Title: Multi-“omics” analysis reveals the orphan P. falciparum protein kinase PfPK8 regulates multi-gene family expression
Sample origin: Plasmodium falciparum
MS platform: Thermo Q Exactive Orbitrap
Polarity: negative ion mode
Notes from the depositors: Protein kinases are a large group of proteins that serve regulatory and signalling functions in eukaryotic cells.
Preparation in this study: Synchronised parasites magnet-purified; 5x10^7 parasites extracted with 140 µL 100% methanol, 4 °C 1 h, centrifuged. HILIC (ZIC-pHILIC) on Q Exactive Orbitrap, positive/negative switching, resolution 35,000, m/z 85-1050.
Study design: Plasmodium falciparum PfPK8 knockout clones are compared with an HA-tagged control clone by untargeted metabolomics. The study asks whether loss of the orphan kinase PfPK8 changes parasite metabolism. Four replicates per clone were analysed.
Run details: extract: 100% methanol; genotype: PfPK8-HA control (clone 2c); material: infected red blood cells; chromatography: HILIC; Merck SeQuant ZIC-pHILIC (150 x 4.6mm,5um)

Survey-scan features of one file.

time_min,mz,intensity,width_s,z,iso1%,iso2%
0.21,112.996,1.8e5,8,-,-,-
0.40,112.999,8.1e4,27,-,-,-
0.43,96.970,1.2e5,20,-,-,-
0.48,100.986,2.9e5,9,-,-,-
0.51,112.996,1.8e5,6,-,-,-
0.63,112.994,3.0e5,22,-,-,-
0.69,112.972,7.6e4,5,-,-,-
0.74,112.977,2.4e5,35,-,-,-
0.74,112.996,1.8e5,8,-,-,-
0.76,112.979,2.0e5,29,-,-,-
0.76,112.974,1.8e5,4,-,-,-
0.84,100.986,3.0e5,19,-,-,-
0.99,100.986,3.0e5,9,-,-,-
1.00,112.977,3.2e5,16,-,-,-
1.15,100.986,3.0e5,10,-,-,-
1.17,227.225,5.3e4,31,-,-,-
1.55,255.261,5.5e4,15,-,-,-
1.61,100.986,3.0e5,26,-,-,-
1.61,88.040,5.2e4,79,-,-,-
1.68,85.029,5.6e4,77,-,-,-
1.74,112.977,3.2e5,26,-,-,-
1.76,100.986,2.9e5,11,-,-,-
1.86,112.994,3.2e5,25,-,-,-
1.89,100.986,2.8e5,6,-,-,-
1.99,89.024,1.8e5,148,-,-,-
2.09,227.225,5.3e4,29,-,-,-
2.19,112.977,3.0e5,24,-,-,-
2.20,112.973,7.2e4,27,-,-,-
2.60,112.977,3.2e5,14,-,-,-
2.67,100.986,2.8e5,8,-,-,-
2.72,100.986,2.7e5,4,-,-,-
2.80,100.986,3.1e5,13,-,-,-
2.90,137.941,7.6e4,155,-,-,-
2.93,112.972,8.3e4,23,-,-,-
2.97,112.978,2.9e5,22,-,-,-
3.03,112.977,2.8e5,13,-,-,-
3.11,100.986,2.8e5,5,-,-,-
3.20,100.986,2.6e5,4,-,-,-
3.23,112.994,2.7e5,45,-,-,-
3.34,135.945,2.0e5,162,-,-,-
3.36,85.029,6.7e4,49,-,-,-
3.41,112.977,3.1e5,19,-,-,-
3.48,1034.751,5.4e4,8,-,-,-
3.49,1037.778,9.9e4,8,1,58,-
3.49,1005.716,5.2e4,7,1,69,-
3.51,1008.736,7.9e4,9,-,-,-
3.51,1036.765,6.0e4,6,-,-,-
3.52,1033.748,9.4e4,10,-,-,-
3.52,981.715,8.7e4,8,-,-,-
3.52,1013.773,8.6e4,8,-,-,-
3.52,986.751,6.0e4,8,-,-,-
3.54,85.950,4.2e5,7,-,-,-
3.55,112.998,1.1e5,20,-,-,-
3.55,826.563,6.9e4,8,-,-,-
3.57,773.384,1.1e5,5,-,-,-
3.57,88.617,6.9e4,6,-,-,-
3.58,819.520,3.5e5,11,-,-,-
3.58,791.487,2.9e5,13,-,-,-
3.58,747.377,1.4e5,5,-,-,-
3.58,771.370,7.6e4,5,-,-,-
3.60,817.503,1.4e5,11,-,-,-
3.60,86.286,1.1e5,19,-,-,-
3.60,88.504,8.7e4,8,-,-,-
3.63,474.257,2.8e5,7,-,-,-
3.63,792.491,1.8e5,8,-,-,-
3.63,801.555,1.7e5,10,-,-,-
3.63,473.249,1.3e5,7,-,-,-
3.65,85.948,3.1e5,9,-,-,-
3.65,717.473,2.8e5,11,-,-,-
3.65,731.488,2.7e5,12,-,-,-
3.65,820.521,2.4e5,8,-,-,-
3.65,85.724,2.0e5,12,-,-,-
3.65,85.614,2.0e5,10,-,-,-
3.65,446.282,1.9e5,9,-,-,-
3.65,88.505,1.0e5,5,-,-,-
3.65,91.022,8.2e4,6,-,-,-
3.65,88.617,7.4e4,11,-,-,-
3.65,87.618,7.2e4,4,-,-,-
3.65,92.726,7.0e4,8,-,-,-
3.66,86.062,4.9e5,14,-,-,-
3.66,85.503,4.2e5,13,-,-,-
3.66,85.838,3.2e5,13,-,-,-
3.66,765.473,3.1e5,11,1,63,-
3.66,112.994,3.1e5,7,-,-,-
3.66,741.471,3.0e5,8,1,46,-
3.66,86.174,2.7e5,18,-,-,-
3.66,88.393,2.1e5,10,-,-,-
3.66,755.488,1.9e5,12,-,-,-
3.66,1007.732,1.7e5,24,-,-,-
3.66,458.281,1.6e5,12,-,-,-
3.66,86.059,1.4e5,13,-,-,-
3.66,85.500,1.3e5,15,-,-,-
3.66,89.836,8.0e4,13,-,-,-
3.66,737.996,6.3e4,7,-,-,-
3.68,465.305,5.1e5,15,1,36,-
3.68,459.289,3.4e5,14,-,-,-
3.68,95.729,9.4e4,16,-,-,-
3.68,774.462,8.2e4,10,-,-,-
3.68,473.283,7.5e4,8,-,-,-
3.69,417.263,4.2e5,13,-,-,-
